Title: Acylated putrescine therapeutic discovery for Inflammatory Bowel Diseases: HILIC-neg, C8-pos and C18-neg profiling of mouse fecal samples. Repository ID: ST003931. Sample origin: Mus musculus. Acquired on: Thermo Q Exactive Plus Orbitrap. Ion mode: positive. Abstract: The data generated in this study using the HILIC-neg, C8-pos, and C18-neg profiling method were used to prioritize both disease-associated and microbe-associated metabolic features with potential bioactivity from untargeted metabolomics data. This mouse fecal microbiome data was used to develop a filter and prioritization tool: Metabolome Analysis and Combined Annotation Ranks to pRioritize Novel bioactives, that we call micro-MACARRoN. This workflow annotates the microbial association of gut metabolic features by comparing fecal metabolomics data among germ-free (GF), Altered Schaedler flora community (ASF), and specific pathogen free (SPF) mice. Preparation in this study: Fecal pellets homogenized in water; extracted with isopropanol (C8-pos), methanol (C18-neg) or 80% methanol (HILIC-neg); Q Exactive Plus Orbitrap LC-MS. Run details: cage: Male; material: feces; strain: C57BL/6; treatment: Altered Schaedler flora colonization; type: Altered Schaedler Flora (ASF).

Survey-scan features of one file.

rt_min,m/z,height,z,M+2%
5.06,617.384,6.1e5,1,-
5.06,320.258,5.1e5,1,-
5.06,279.231,4.9e5,-,-
5.06,595.402,3.9e5,1,-
5.06,317.187,3.0e5,1,-
5.06,601.417,2.9e5,1,-
5.06,399.181,2.8e5,1,-
5.06,685.371,2.3e5,-,-
5.06,681.493,2.7e5,-,-
5.07,238.067,2.8e5,-,-
5.08,469.345,1.4e6,1,-
5.08,511.518,1.0e6,1,8
5.08,354.336,7.5e5,1,-
5.08,287.305,6.3e5,1,-
5.08,703.506,3.5e5,1,-
5.08,748.002,3.4e5,2,-
5.08,391.182,3.3e5,-,-
5.08,453.152,3.2e5,-,-
5.08,724.490,2.8e5,2,-
5.08,428.372,8.2e5,1,-
5.08,491.326,7.2e5,1,-
5.09,533.500,4.5e5,1,-
5.09,391.319,1.1e6,1,-
5.09,413.302,3.8e5,1,-
5.10,449.153,2.4e5,1,-
5.11,422.326,3.1e5,-,-
5.11,608.521,1.2e6,1,9
5.12,427.281,6.8e5,1,-
5.12,296.219,5.4e5,-,-
5.12,405.299,3.0e5,1,-
5.13,270.278,8.3e5,1,-
5.13,427.302,3.9e5,-,-
5.13,423.325,2.3e5,-,-
5.14,397.272,7.7e5,1,-
5.14,499.022,3.1e5,-,-
5.14,740.017,2.6e5,-,-
5.14,695.991,5.3e5,2,-
5.14,770.015,4.4e5,-,-
5.14,717.502,4.2e5,-,-
5.15,673.979,7.3e5,1,-
5.15,480.403,2.5e5,1,-
5.15,484.681,2.7e5,3,-
5.15,739.515,2.5e5,-,-
5.16,431.351,1.3e6,1,-
5.16,466.388,8.4e5,1,-
5.16,266.172,5.9e5,-,-
5.16,361.165,3.6e5,-,-
5.16,299.195,3.3e5,-,-
5.16,651.464,1.3e6,-,-
5.16,407.315,9.4e5,-,-
5.16,293.178,5.4e5,1,-
5.16,403.281,3.7e5,-,-
5.16,353.199,3.0e5,-,-
5.16,770.517,3.0e5,-,-
5.16,315.231,2.7e5,-,-
5.16,449.302,2.5e5,-,-
5.16,680.486,2.3e5,2,-
5.17,629.451,9.3e5,1,-
5.17,673.477,9.2e5,-,-
5.17,469.671,2.7e5,-,-
5.17,547.401,2.6e5,1,-
5.17,513.697,2.5e5,-,-
5.17,480.316,7.1e5,1,-
5.17,485.270,4.1e5,-,-
5.18,421.252,1.4e6,1,-
5.18,387.325,1.0e6,-,-
5.18,623.454,7.3e5,1,-
5.18,718.005,4.6e5,-,-
5.18,708.541,3.3e5,-,-
5.18,401.340,3.2e5,-,-
5.18,408.318,2.9e5,-,-
5.18,629.952,7.9e5,-,-
5.18,695.490,7.2e5,-,-
5.18,723.553,3.4e5,-,-
5.18,331.127,2.7e5,-,-
5.18,548.706,2.4e5,-,-
5.18,700.588,9.5e5,1,-
5.18,483.222,7.0e5,-,-
5.18,549.373,3.8e5,-,-
5.18,497.238,3.0e5,-,-
5.19,331.322,6.6e5,-,-
5.19,601.333,4.7e5,-,-
5.19,393.277,3.8e5,-,-
5.19,371.237,3.2e5,-,-
5.19,484.347,2.8e5,-,-
5.19,651.965,1.2e6,-,-
5.19,954.733,5.4e5,-,-
5.19,726.602,4.8e5,-,-
5.19,650.538,3.8e5,-,-
5.20,548.370,9.5e5,-,-
5.20,487.304,8.2e5,-,-
5.20,583.323,6.1e5,-,-
5.20,409.309,5.5e5,-,-
5.20,381.299,5.3e5,-,-
5.20,371.294,4.6e5,-,-
5.20,429.252,1.4e6,-,-
5.20,482.360,1.2e6,-,-
5.20,1044.789,8.6e5,-,-
5.20,413.305,5.2e5,-,-
5.20,284.294,4.8e5,-,-
5.21,331.124,1.1e6,-,-
5.21,715.515,4.5e5,-,-
5.21,953.730,7.1e5,-,-
5.23,651.534,1.4e6,1,-
5.23,759.527,1.2e6,-,-
5.23,689.581,9.0e5,-,-
5.23,669.547,7.6e5,-,-
5.23,289.274,6.9e5,-,-
5.23,1043.786,1.3e6,-,-
5.23,707.500,1.1e6,-,-
5.24,637.303,1.3e6,-,-
5.24,712.512,1.3e6,-,-
5.26,241.243,1.2e6,-,-
5.26,352.320,9.1e5,-,-
5.26,356.274,8.7e5,-,-
5.28,387.325,9.8e5,-,-
5.28,330.336,4.6e5,-,-
5.28,331.201,4.4e5,-,-
5.29,700.588,9.2e5,-,-
5.29,813.499,5.2e5,-,-
5.29,389.325,7.1e5,-,-
5.29,452.393,5.9e5,-,-
5.29,408.367,5.7e5,-,-
5.30,282.278,1.2e6,-,-
5.30,421.252,1.2e6,-,-
5.30,728.601,7.6e5,-,-
5.30,538.703,4.6e5,-,-
5.30,566.347,1.0e6,1,-
5.30,483.223,7.3e5,-,-
5.30,356.352,5.8e5,-,-
5.30,518.704,4.1e5,-,-
5.30,430.254,3.2e5,-,-
5.31,771.528,6.9e5,1,-
5.31,416.239,5.0e5,-,-
5.31,504.028,4.6e5,-,-
5.31,279.158,3.4e5,-,-
5.31,726.603,9.0e5,-,-
5.31,551.210,3.9e5,-,-
5.31,578.435,2.4e5,-,-
5.32,393.335,1.4e6,1,-
5.32,677.550,6.1e5,1,-
5.32,518.369,5.2e5,-,-
5.32,768.537,4.4e5,2,-
5.32,509.238,2.8e5,-,-
5.32,353.236,2.6e5,-,-
5.32,423.287,4.9e5,-,-
5.32,584.471,4.1e5,-,-
5.32,418.332,3.1e5,-,-
5.32,703.501,3.0e5,-,-
5.32,511.286,2.5e5,-,-
5.32,533.026,2.4e5,-,-
5.33,441.251,6.7e5,-,-
5.33,413.341,6.1e5,-,-
5.33,503.694,4.8e5,-,-
5.33,383.294,4.0e5,-,-
5.33,455.267,3.3e5,-,-
5.33,737.607,1.1e6,-,-
5.33,489.018,3.9e5,-,-
5.33,506.331,3.9e5,-,-
5.33,725.514,3.7e5,-,-
5.33,303.288,3.3e5,-,-
5.33,715.596,2.8e5,-,-
5.34,340.393,3.5e5,-,-
5.34,540.446,3.3e5,-,-
5.34,680.485,1.1e6,2,-
5.34,702.498,6.8e5,-,-
5.34,284.266,5.8e5,-,-
5.34,447.268,4.6e5,-,-
5.34,496.419,3.8e5,-,-
5.34,592.363,3.6e5,-,-
5.34,553.378,3.2e5,-,-
5.35,636.961,3.1e5,-,-
5.35,297.278,2.4e5,-,-
5.35,399.326,1.1e6,-,-
5.35,658.471,8.9e5,2,-
5.35,724.511,7.9e5,-,-
5.35,737.579,4.4e5,-,-
5.35,506.359,4.1e5,-,-
5.35,289.292,4.1e5,-,-
5.35,703.000,5.9e5,-,-
5.35,1081.823,4.8e5,1,-
5.35,427.388,3.9e5,-,-
5.35,650.473,3.8e5,-,-
5.35,681.503,3.7e5,1,-
5.35,489.353,2.9e5,-,-
5.35,676.489,2.8e5,-,-
5.35,579.508,2.8e5,-,-
5.35,553.712,2.7e5,-,-
5.36,752.617,5.5e5,-,-
5.36,733.517,4.4e5,-,-
5.36,508.375,3.0e5,-,-
5.36,389.304,9.4e5,1,-
5.36,779.630,8.6e5,1,-
5.36,355.283,6.2e5,-,-
5.36,396.258,3.6e5,-,-
5.36,1055.805,3.2e5,-,-
5.36,1080.825,2.6e5,-,-
5.36,372.309,2.4e5,-,-
5.36,486.294,2.4e5,-,-
5.37,356.274,3.0e5,-,-
